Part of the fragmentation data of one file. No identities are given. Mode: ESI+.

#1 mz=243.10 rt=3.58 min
211.0749=100 137.0592=83 183.0799=37 225.0905=33 215.1061=19 171.0435=6 99.0436=4 171.0799=3

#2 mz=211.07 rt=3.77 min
183.0798=100 165.0693=14 171.0435=11 193.0642=8 153.0693=4

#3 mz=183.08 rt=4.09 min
165.0694=100 153.0695=35 155.0851=23 168.0566=15 141.0695=8

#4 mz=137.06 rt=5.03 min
109.0643=100 91.0538=65 81.0695=64 107.0488=30 79.0537=13 122.0359=11 94.0411=7 61.0531=5 129.1570=4 62.0299=4 126.8482=3 109.0902=3 80.0273=3 134.8922=3 58.9742=3

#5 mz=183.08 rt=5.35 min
165.0694=100 153.0695=31 155.0851=20 141.0693=8

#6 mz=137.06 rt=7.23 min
109.0643=100 81.0695=64 91.0538=61 107.0487=28 79.0538=15 122.0358=12 94.0409=7

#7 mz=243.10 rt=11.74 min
211.0749=100 137.0592=83 183.0799=37 225.0905=33 215.1062=19 171.0435=6 99.0436=4 171.0799=3

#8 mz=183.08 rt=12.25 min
165.0692=100 153.0693=35 155.0850=24 168.0564=14 141.0693=7

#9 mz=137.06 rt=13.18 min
109.0643=100 81.0695=71 91.0538=62 107.0487=31 79.0538=14 122.0355=12 94.0410=6 80.0621=4 113.9491=4 89.0884=3 53.0666=3 53.0086=3 94.9226=3

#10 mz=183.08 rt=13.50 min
165.0694=100 153.0695=31 155.0852=19 141.0694=7 168.0560=3

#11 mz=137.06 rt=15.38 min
109.0643=100 81.0694=65 91.0537=62 107.0486=27 79.0538=14 122.0357=12 94.0409=6

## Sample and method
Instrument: LTQ Orbitrap
Extract: 75% methanol with 0.1% formic acid
Material: polyphenol standard compound
Run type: standard
Study: MSn study of polyphenol standards
Keywords: Reference compounds, Standards, Polyphenols, Flavonoids, MSn fragmentation, Spectral trees
